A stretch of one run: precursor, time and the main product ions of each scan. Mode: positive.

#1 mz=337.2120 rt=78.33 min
++++ (> 70 %): 279.3487 | ++ (10–30 %): 149.1476, 151.1806, 180.1503, 183.1567, 210.2670, 239.1798, 255.0894, 294.3593, 308.7597 | + (≤ 10 %): 167.2143

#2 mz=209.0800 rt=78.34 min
++++ (> 70 %): 191.2325 | +++ (30–70 %): 149.0990, 167.1576 | ++ (10–30 %): 151.1789 | + (≤ 10 %): 114.1442, 124.1132, 138.0204, 139.1504, 167.9864, 189.9677, 192.2016

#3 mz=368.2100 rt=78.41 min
++++ (> 70 %): 310.3751 | +++ (30–70 %): 283.2831, 307.2734, 311.3625, 332.3287 | ++ (10–30 %): 110.9360, 115.1307, 123.1621, 158.0926, 251.2989, 252.3133, 297.3705, 325.4045, 327.2476, 334.3720, 352.3224

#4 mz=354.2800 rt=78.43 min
++++ (> 70 %): 175.1469 | +++ (30–70 %): 118.1526 | ++ (10–30 %): 336.6703 | + (≤ 10 %): 182.1416, 308.2605, 318.7010

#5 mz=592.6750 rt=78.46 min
++++ (> 70 %): 591.6642, 592.6748 | + (≤ 10 %): 591.8173, 591.8640, 591.9050, 591.9509, 591.9927, 592.2108, 592.2556, 592.3434, 592.3847, 592.4302, 592.4722, 592.5135, 592.8257, 592.8641, 592.9081, 592.9513

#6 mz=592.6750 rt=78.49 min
++++ (> 70 %): 574.7446 | +++ (30–70 %): 575.7255 | ++ (10–30 %): 532.2435, 533.4825, 534.6327

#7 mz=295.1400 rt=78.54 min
++++ (> 70 %): 277.2705 | +++ (30–70 %): 180.1924, 181.1934, 196.2141, 278.3135 | ++ (10–30 %): 140.1514 | + (≤ 10 %): 138.1651, 139.0215, 154.1463, 157.1708, 179.2313, 184.2123, 221.2661, 224.2697, 239.2882, 249.2812, 266.3053, 279.0962

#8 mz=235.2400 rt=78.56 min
++++ (> 70 %): 138.1708 | +++ (30–70 %): 178.2012, 193.1388, 217.2120 | ++ (10–30 %): 136.1700, 153.1496, 175.1565, 177.2113, 218.2013 | + (≤ 10 %): 120.1579, 135.1414, 157.1006, 165.1648, 174.1104, 179.1324, 189.2042, 191.2230, 207.2394

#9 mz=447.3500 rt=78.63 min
++++ (> 70 %): 141.1805, 289.2747 | +++ (30–70 %): 307.3311, 431.2871 | ++ (10–30 %): 85.1112, 429.4732 | + (≤ 10 %): 142.1154, 149.0672, 285.1903, 303.2685, 307.9997, 362.2870, 362.9723, 387.4577, 389.2939, 390.4012, 409.4618, 430.5049

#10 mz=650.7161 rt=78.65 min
++++ (> 70 %): 632.9000 | ++ (10–30 %): 633.9260 | + (≤ 10 %): 566.3091, 590.5825, 592.7520

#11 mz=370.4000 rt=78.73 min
++++ (> 70 %): 353.2783 | +++ (30–70 %): 285.2687, 312.2853, 329.2200 | ++ (10–30 %): 195.2518, 227.2159, 282.2762, 289.0726, 295.1828, 311.2432, 325.3548 | + (≤ 10 %): 176.2092, 270.2711, 307.3252, 308.3473, 326.3382, 327.3026, 353.9432

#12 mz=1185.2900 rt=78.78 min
++++ (> 70 %): 1168.6265 | +++ (30–70 %): 1167.7297 | ++ (10–30 %): 596.8456, 632.6541, 633.7321, 773.7384, 779.7206, 818.8947, 873.7362, 903.2258, 1057.0066, 1086.1689, 1100.4803, 1101.6951, 1124.2156, 1125.7188, 1141.4846, 1155.0930

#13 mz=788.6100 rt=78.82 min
++++ (> 70 %): 184.1271 | +++ (30–70 %): 552.7962, 603.8474 | ++ (10–30 %): 770.9617 | + (≤ 10 %): 184.9665, 326.3893, 504.5732, 506.5398, 531.7542, 703.5082, 704.3455, 728.9054, 730.8323, 743.8940, 745.6182, 753.0135, 770.0458, 771.9326

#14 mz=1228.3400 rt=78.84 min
++++ (> 70 %): 1210.8123 | +++ (30–70 %): 1168.4038, 1211.7756 | ++ (10–30 %): 582.8499, 608.9244, 624.8259, 666.8496, 667.9050, 694.8585, 776.2170, 807.1915, 1043.2281, 1143.8528, 1145.2335, 1180.8383, 1198.4752, 1200.5612, 1209.6288

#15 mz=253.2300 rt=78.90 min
++++ (> 70 %): 139.1428, 153.1665 | +++ (30–70 %): 141.1346, 195.2155 | ++ (10–30 %): 155.1628, 181.9955 | + (≤ 10 %): 98.1354, 133.1506, 142.1223, 162.1179, 166.2125, 174.9766, 179.1597, 194.2364, 212.0395, 237.1753

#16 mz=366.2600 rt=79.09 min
++++ (> 70 %): 349.4207 | +++ (30–70 %): 154.0886, 321.7464 | ++ (10–30 %): 208.2049, 226.2464, 248.1329, 267.3220, 277.3091, 282.3346, 284.2923, 296.2882, 304.1565, 305.6887, 307.2325 | + (≤ 10 %): 222.9995, 265.1939, 281.3247, 334.3386

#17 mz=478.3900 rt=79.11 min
++++ (> 70 %): 419.8528 | +++ (30–70 %): 322.9147 | ++ (10–30 %): 102.1279, 304.9047, 360.8391 | + (≤ 10 %): 95.0861, 97.1010, 103.1312, 109.1015, 123.1168, 151.1474, 167.9928, 263.9042, 337.2685, 359.8462, 418.8560, 437.8616, 460.4146

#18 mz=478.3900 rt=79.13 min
++++ (> 70 %): 460.5085, 461.5302 | +++ (30–70 %): 419.1782, 420.3596 | ++ (10–30 %): 349.3248, 393.2731, 394.0714, 418.3224, 421.4520, 442.5072, 443.4710 | + (≤ 10 %): 297.2431, 361.0026, 435.3883, 436.3347, 437.1455, 447.5054, 469.8683

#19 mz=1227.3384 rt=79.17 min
++++ (> 70 %): 666.8339, 1209.4808 | +++ (30–70 %): 1210.5637 | ++ (10–30 %): 606.9803, 608.6653, 610.7681, 624.6899, 638.8641, 765.9652, 1031.0901, 1041.4709, 1083.9055, 1092.6539, 1112.3126, 1170.6265, 1177.0096, 1184.4382, 1191.7434

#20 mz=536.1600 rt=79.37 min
++++ (> 70 %): 299.0618, 476.8705 | +++ (30–70 %): 149.0449, 281.0512, 415.0365, 417.8572 | ++ (10–30 %): 167.0555, 221.0843, 320.9198, 344.9769, 359.0286, 451.8631, 476.7587 | + (≤ 10 %): 223.0634, 302.9083, 322.9151, 358.8445, 434.8608

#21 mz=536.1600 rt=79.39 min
++++ (> 70 %): 519.2433 | +++ (30–70 %): 503.2566 | ++ (10–30 %): 281.1575 | + (≤ 10 %): 418.0789, 475.7522, 476.8662, 477.8839, 478.5213, 502.2611, 504.1190, 517.6806, 520.3824

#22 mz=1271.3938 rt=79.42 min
++++ (> 70 %): 608.6695, 664.7320 | ++ (10–30 %): 636.7010 | + (≤ 10 %): 189.0880, 234.8366, 296.3299, 331.1011, 350.9538, 352.3934, 541.8316, 602.8532, 646.7069, 788.2436, 1242.4458

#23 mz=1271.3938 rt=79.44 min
++++ (> 70 %): 608.8654, 664.9494 | ++ (10–30 %): 636.9583 | + (≤ 10 %): 580.8356, 590.9612, 609.9203, 647.0317, 665.6129, 666.4176, 692.9700, 694.9559, 711.7924, 924.3518, 1186.1448, 1214.8596, 1228.5109, 1237.0527, 1254.5988

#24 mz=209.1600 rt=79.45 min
++++ (> 70 %): 149.1278, 191.2192 | +++ (30–70 %): 167.1893 | + (≤ 10 %): 135.1165, 136.0812, 137.1713, 165.1253, 167.9833, 177.2153

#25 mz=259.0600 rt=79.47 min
++++ (> 70 %): 185.1632 | +++ (30–70 %): 199.1973, 200.2115, 229.2900, 241.2074 | ++ (10–30 %): 163.0298, 203.2411, 217.2713, 240.3042, 242.2190 | + (≤ 10 %): 130.0417, 137.1458, 182.1202, 212.2503, 213.2182, 216.1403, 223.2184, 231.2675

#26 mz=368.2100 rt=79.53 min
++++ (> 70 %): 132.1343 | ++ (10–30 %): 350.4265 | + (≤ 10 %): 151.9682, 175.1313, 253.2341, 282.3506, 307.3836, 308.3783, 309.2527, 310.2870, 311.2189, 327.3333, 333.3705, 338.3213, 351.3370

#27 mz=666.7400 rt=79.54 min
++++ (> 70 %): 666.7416 | +++ (30–70 %): 353.3977 | ++ (10–30 %): 352.3943, 647.7279 | + (≤ 10 %): 339.3823, 354.4008, 356.3893, 357.3926, 648.7312

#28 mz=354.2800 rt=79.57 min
++++ (> 70 %): 103.1148 | +++ (30–70 %): 175.1900, 337.3537 | + (≤ 10 %): 119.1029, 294.3102, 296.3438, 319.3611, 335.7685, 338.0937

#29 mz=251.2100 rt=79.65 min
++++ (> 70 %): 154.2009 | +++ (30–70 %): 233.2447 | ++ (10–30 %): 153.2018, 179.2248, 180.1911, 234.2483 | + (≤ 10 %): 117.0827, 119.0459, 120.9828, 123.1571, 133.1179, 138.1753, 168.2199, 178.1160, 187.2069, 189.2259, 190.1738, 209.1850

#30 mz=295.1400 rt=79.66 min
++++ (> 70 %): 239.0497, 251.9418 | +++ (30–70 %): 236.2967 | ++ (10–30 %): 139.1357, 149.1226, 165.1691, 193.1920, 207.2641, 225.1919, 241.2404, 253.2955 | + (≤ 10 %): 121.1508, 209.2006, 211.0531, 249.7498, 254.2136

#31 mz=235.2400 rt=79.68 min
++++ (> 70 %): 138.1664 | +++ (30–70 %): 132.1680, 193.0121, 217.2780 | ++ (10–30 %): 165.2008, 179.2139, 218.2330 | + (≤ 10 %): 104.1387, 115.0560, 119.0871, 124.1011, 125.0678, 151.1983, 166.1409, 189.1535, 194.0801, 202.9860, 219.0457

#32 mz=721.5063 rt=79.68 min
++++ (> 70 %): 184.0735 | + (≤ 10 %): 125.0000, 146.1058, 161.0555, 176.9646, 185.0774, 231.7366, 258.3013, 311.8139, 343.0553, 351.3255, 356.4018, 423.0202, 459.2112, 513.6159, 556.8496, 706.7227

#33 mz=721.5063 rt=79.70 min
++++ (> 70 %): 703.8474 | +++ (30–70 %): 184.1466, 595.6402, 661.5919, 702.9905, 704.8503 | ++ (10–30 %): 580.9526, 597.7502, 623.8378, 636.3115, 637.3010, 660.7393, 663.4498, 677.7417, 678.8430, 684.8844, 685.6721, 686.8353

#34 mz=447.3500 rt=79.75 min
++++ (> 70 %): 289.1706 | +++ (30–70 %): 141.1689, 307.2030, 429.4739, 431.2037 | ++ (10–30 %): 85.1087, 99.0984, 387.1882 | + (≤ 10 %): 149.1408, 287.8549, 301.2317, 343.2121, 361.9020, 389.3653, 391.3994, 403.4333, 405.4916, 430.3750

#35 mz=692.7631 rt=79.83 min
++++ (> 70 %): 674.9717, 675.9424 | + (≤ 10 %): 505.5097, 551.5170, 607.3197, 632.6544, 634.7159, 635.5017, 657.7891, 662.9320, 676.8976

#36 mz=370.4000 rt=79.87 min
++++ (> 70 %): 312.3802, 329.2704 | +++ (30–70 %): 195.1801, 227.2189, 285.3566, 311.1932, 328.4065 | ++ (10–30 %): 164.1397, 238.2050, 268.2055, 274.9513, 286.3348, 289.1341, 295.2896, 324.6976, 327.2948, 354.2050, 355.9675

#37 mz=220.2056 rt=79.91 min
++++ (> 70 %): 176.1911, 192.1246 | +++ (30–70 %): 117.1123, 132.0489, 163.1700, 204.1626 | ++ (10–30 %): 59.0883, 95.1267, 99.0939, 151.0749, 152.1943, 157.8948, 165.8013, 197.1461 | + (≤ 10 %): 165.1697

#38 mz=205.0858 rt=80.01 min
++++ (> 70 %): 149.1506 | +++ (30–70 %): 163.1560 | ++ (10–30 %): 105.0606, 164.0838, 186.9933, 188.1715 | + (≤ 10 %): 81.1031, 119.1452, 130.0120, 134.9736, 144.9971, 146.1028, 148.1827, 160.9127, 162.1381

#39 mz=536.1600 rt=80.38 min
++++ (> 70 %): 299.0619 | +++ (30–70 %): 149.0449, 281.0513, 415.0367, 476.8705 | ++ (10–30 %): 167.0556, 223.0637, 344.9764, 359.0284, 417.8572, 503.1072 | + (≤ 10 %): 221.0842, 239.0947, 320.9191, 341.0179, 358.8437, 451.8627, 476.7585

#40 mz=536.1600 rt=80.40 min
++++ (> 70 %): 519.2660 | +++ (30–70 %): 503.2893 | ++ (10–30 %): 281.2179 | + (≤ 10 %): 298.9962, 418.0126, 451.4381, 475.5638, 476.8154, 478.6532, 501.8760, 517.8060, 520.0572

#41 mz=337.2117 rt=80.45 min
++++ (> 70 %): 319.3928 | ++ (10–30 %): 277.2848, 279.2924, 280.3491 | + (≤ 10 %): 138.0157, 178.9335, 196.1267, 211.2190, 255.1318, 258.2116, 261.2473, 263.2773, 273.7948, 278.3418, 281.3329, 293.2704

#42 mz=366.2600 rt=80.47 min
++++ (> 70 %): 349.4343 | +++ (30–70 %): 154.1900, 309.3770, 324.3145 | ++ (10–30 %): 207.2214, 279.2374, 290.1963, 294.3599, 305.7148, 320.6952, 321.7556, 325.3143 | + (≤ 10 %): 209.2134, 228.2214, 246.1873, 282.6990, 340.0060, 357.9442

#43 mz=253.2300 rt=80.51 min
++++ (> 70 %): 236.2805 | +++ (30–70 %): 141.1726, 153.1682 | ++ (10–30 %): 181.9914, 193.2399, 211.2510 | + (≤ 10 %): 112.9609, 126.9297, 141.8144, 151.1643, 168.1355, 169.1151, 194.2232, 212.2086, 237.0835

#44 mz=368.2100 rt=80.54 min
++++ (> 70 %): 132.9207 | +++ (30–70 %): 326.2001 | ++ (10–30 %): 283.2732, 285.3416 | + (≤ 10 %): 155.1716, 160.1269, 171.0107, 192.1209, 197.2048, 228.1551, 234.7738, 251.2223, 267.1483, 268.1334, 269.1364, 294.2597

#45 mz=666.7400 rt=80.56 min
++++ (> 70 %): 666.7419 | +++ (30–70 %): 353.3978 | ++ (10–30 %): 352.3944, 647.7278 | + (≤ 10 %): 339.3816, 354.4008, 356.3889, 357.3926, 648.7316

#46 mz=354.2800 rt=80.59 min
++++ (> 70 %): 103.1111 | +++ (30–70 %): 175.1345, 337.3647 | + (≤ 10 %): 163.0343, 175.7936, 266.8840, 294.3329, 295.2241, 318.3823, 335.7791

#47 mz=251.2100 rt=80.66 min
++++ (> 70 %): 154.1527 | +++ (30–70 %): 233.2378 | ++ (10–30 %): 124.1524, 139.1697, 191.2445, 193.2310, 234.2427 | + (≤ 10 %): 98.1217, 117.1456, 140.0989, 152.1717, 154.8208, 175.1411, 178.1543, 180.1790, 208.2213, 209.1784, 215.2198

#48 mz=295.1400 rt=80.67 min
++++ (> 70 %): 238.3024 | +++ (30–70 %): 196.2348, 277.3282 | ++ (10–30 %): 180.2098 | + (≤ 10 %): 139.1351, 155.1495, 161.1985, 178.2266, 179.2122, 221.2506, 222.2793, 250.1481, 252.2872, 253.1851, 258.7418, 264.9204, 279.1016

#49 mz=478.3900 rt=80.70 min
++++ (> 70 %): 460.4880 | +++ (30–70 %): 461.4833 | ++ (10–30 %): 393.1224, 393.9373, 415.4905, 418.4163, 419.2549, 420.3520, 459.5638 | + (≤ 10 %): 377.4148, 391.9471, 404.4095, 406.4536, 416.3249, 421.3758, 432.5011, 462.3857, 469.7937

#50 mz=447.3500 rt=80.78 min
++++ (> 70 %): 289.2388 | +++ (30–70 %): 141.1647, 431.2220 | ++ (10–30 %): 307.3168, 429.4645, 430.3756 | + (≤ 10 %): 142.0380, 149.0992, 235.1588, 275.2823, 290.2273, 305.2296, 343.2023, 362.1634, 363.2386, 387.3405, 389.3435, 405.4510

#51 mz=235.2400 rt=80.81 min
++++ (> 70 %): 138.1602 | +++ (30–70 %): 193.0970, 217.2308 | ++ (10–30 %): 153.1952, 165.1878, 175.1653, 218.1631 | + (≤ 10 %): 121.1511, 123.1593, 133.1074, 157.1706, 165.9974, 176.2295, 177.2283, 179.1917, 191.2099, 194.1843, 218.9774

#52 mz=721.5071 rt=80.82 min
++++ (> 70 %): 184.0733 | + (≤ 10 %): 95.0875, 100.0048, 124.9989, 146.9812, 172.9205, 185.0773, 186.0790, 199.0783, 245.2132, 283.2518, 304.9007, 325.8762, 404.8270, 469.2011, 591.3644

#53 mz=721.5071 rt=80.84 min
++++ (> 70 %): 184.1335, 703.0923, 703.9513, 704.8644 | +++ (30–70 %): 595.4055, 597.7964, 636.1512, 661.0817, 663.4769 | ++ (10–30 %): 185.1111, 469.2237, 580.7291, 606.7487, 623.7177, 661.7854, 662.5945, 678.9246, 686.0864

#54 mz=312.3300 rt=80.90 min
++++ (> 70 %): 227.1035, 252.1669 | +++ (30–70 %): 228.2501, 253.1208, 270.2443, 295.3514 | ++ (10–30 %): 206.2308, 213.1331, 222.0877, 266.2685, 271.3275 | + (≤ 10 %): 95.1330, 139.1644, 162.9869, 198.0089, 208.1835, 224.2595, 277.2668

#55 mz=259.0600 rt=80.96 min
++++ (> 70 %): 162.1714 | +++ (30–70 %): 199.2301, 216.9063, 241.2176, 242.1767 | ++ (10–30 %): 202.2173, 203.2321, 229.2908, 231.2856 | + (≤ 10 %): 58.9925, 104.1120, 147.1900, 155.1851, 160.1924, 163.0391, 179.2000, 213.2661, 223.2229

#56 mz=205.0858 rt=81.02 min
++++ (> 70 %): 149.0780, 187.2255 | +++ (30–70 %): 135.1804, 162.9374 | + (≤ 10 %): 172.1982

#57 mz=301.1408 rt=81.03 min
++++ (> 70 %): 241.2914 | +++ (30–70 %): 244.3038, 245.2842 | ++ (10–30 %): 140.1126, 198.2503, 205.2609, 223.1559, 229.2198, 243.2788, 259.2964, 267.3115, 284.1822 | + (≤ 10 %): 143.1312, 190.1395, 197.2408, 199.1954, 268.1328

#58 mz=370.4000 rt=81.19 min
++++ (> 70 %): 353.3296 | +++ (30–70 %): 310.3226, 312.1905, 329.1579 | ++ (10–30 %): 195.2029, 227.1605, 285.1505, 287.3251, 295.2510, 309.3440, 311.2397, 313.2191, 327.4001, 328.2880, 335.3752 | + (≤ 10 %): 240.2285, 282.2029, 329.9138

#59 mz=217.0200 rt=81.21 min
++++ (> 70 %): 199.1719 | +++ (30–70 %): 158.1446 | ++ (10–30 %): 129.1661, 147.1551, 170.1876, 176.1393, 189.2199 | + (≤ 10 %): 115.0363, 118.0884, 124.9883, 144.1294, 152.0859, 159.1075, 160.1118, 161.0592, 181.2047, 183.1917, 200.0697

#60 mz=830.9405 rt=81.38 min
++++ (> 70 %): 830.9421 | + (≤ 10 %): 830.4703, 830.5394, 830.6154, 830.6824, 831.1918, 831.2639, 831.3376, 831.4094

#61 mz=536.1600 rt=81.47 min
++++ (> 70 %): 299.0621 | +++ (30–70 %): 149.0451, 281.0515, 415.0369, 417.8576, 476.8707 | ++ (10–30 %): 167.0556, 320.9198, 344.9768, 359.0290 | + (≤ 10 %): 221.0844, 223.0639, 239.0953, 341.0179, 358.8441, 451.8623, 476.7589, 503.1071

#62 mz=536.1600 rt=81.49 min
++++ (> 70 %): 519.2068 | +++ (30–70 %): 503.2241 | ++ (10–30 %): 281.1362 | + (≤ 10 %): 297.3515, 299.2287, 417.9520, 451.3607, 476.0148, 477.0513, 477.8868, 501.6971, 517.6633, 519.8945

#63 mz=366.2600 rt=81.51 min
++++ (> 70 %): 349.3925 | +++ (30–70 %): 154.1208, 268.3307, 306.3138 | ++ (10–30 %): 278.2388, 281.3196, 292.3104, 309.3609, 322.2251, 323.2253, 338.7189, 347.7354, 350.3556 | + (≤ 10 %): 215.0357, 254.2804, 324.3370, 324.9878, 335.0390

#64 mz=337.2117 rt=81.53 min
++++ (> 70 %): 319.3946 | +++ (30–70 %): 320.3597 | ++ (10–30 %): 277.3488 | + (≤ 10 %): 137.1651, 139.0122, 179.0992, 181.2063, 194.9543, 197.1939, 210.0450, 234.2562, 249.2644, 252.7407, 261.1878, 263.2593, 278.1689, 280.2548, 307.9548

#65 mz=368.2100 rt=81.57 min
++++ (> 70 %): 132.1157 | + (≤ 10 %): 283.2675, 284.2331, 304.7237, 309.3778, 326.3473, 339.7615, 351.4190

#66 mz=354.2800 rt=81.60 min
++++ (> 70 %): 103.1082 | +++ (30–70 %): 175.1358, 337.3259 | ++ (10–30 %): 336.3110 | + (≤ 10 %): 267.2085, 294.3395, 295.2698, 312.3030, 319.3968

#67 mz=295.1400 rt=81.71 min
++++ (> 70 %): 196.2397 | ++ (10–30 %): 197.1855, 223.2779, 239.2844, 251.2944, 259.2808 | + (≤ 10 %): 123.0751, 127.1645, 168.1893, 203.2371, 205.2076, 210.8787, 221.2639, 233.7989, 261.3080, 279.2079

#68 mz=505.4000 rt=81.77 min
++++ (> 70 %): 487.5138 | ++ (10–30 %): 420.3647, 421.3619, 445.5206, 446.7157, 447.4132, 463.3395, 469.5275, 488.4538, 497.1848 | + (≤ 10 %): 281.2538, 283.1786, 365.6550, 407.3812, 417.4198, 448.2612, 459.3684, 489.9167

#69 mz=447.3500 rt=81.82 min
++++ (> 70 %): 289.1878 | +++ (30–70 %): 141.1283, 307.2776, 429.4032, 431.1968 | ++ (10–30 %): 85.1123, 99.1326, 389.4079, 430.3327 | + (≤ 10 %): 149.1778, 287.8248, 289.8500, 343.2205, 362.1429, 363.1701, 387.3134, 405.4061, 411.4937

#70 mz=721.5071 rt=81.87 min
++++ (> 70 %): 703.1732, 703.9117 | +++ (30–70 %): 595.5603, 636.1489, 661.8926, 704.8203 | ++ (10–30 %): 575.9579, 580.8534, 597.8057, 604.8673, 637.0956, 645.7781, 661.1694, 663.0304, 664.0674, 678.5885, 679.7214, 685.7185

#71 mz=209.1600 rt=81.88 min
++++ (> 70 %): 191.2208 | +++ (30–70 %): 149.0715, 167.0188 | ++ (10–30 %): 192.1943 | + (≤ 10 %): 122.1512, 138.1541, 140.0375, 148.0771, 150.0340, 163.1204, 164.0606, 168.0058, 190.0042

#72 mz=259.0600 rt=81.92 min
++++ (> 70 %): 162.1528, 185.1768, 241.2640 | +++ (30–70 %): 229.2444 | ++ (10–30 %): 200.1828, 201.1984, 227.2755, 231.2777, 240.2668, 242.2404 | + (≤ 10 %): 111.9477, 121.1239, 137.1459, 157.2013, 159.1223, 163.1659, 167.1703, 186.1414

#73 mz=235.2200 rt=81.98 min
++++ (> 70 %): 138.1653, 193.1832 | +++ (30–70 %): 175.1799, 179.0945 | ++ (10–30 %): 165.2056, 177.1964, 193.9876, 218.2509 | + (≤ 10 %): 123.0693, 124.0300, 139.0693, 149.0108, 158.0057, 165.9793, 176.1661, 190.2119, 203.1960, 206.1926

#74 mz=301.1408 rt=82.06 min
++++ (> 70 %): 245.3100, 284.2501 | +++ (30–70 %): 119.0851, 157.1928, 173.1969, 189.1472, 206.2574, 255.2454, 263.8906 | ++ (10–30 %): 113.0977, 129.8625, 175.1075, 177.0904, 179.1573, 201.0928, 224.1989, 227.1106, 269.2998

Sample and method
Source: Homo sapiens
Mass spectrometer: LTQ Orbitrap Velos
Run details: treatment: mock infection; method: lipidomics LC-MS/MS positive mode, HSS T3 column, LTQ Orbitrap Velos; material: primary human airway epithelial cells; time: 24 h
Title: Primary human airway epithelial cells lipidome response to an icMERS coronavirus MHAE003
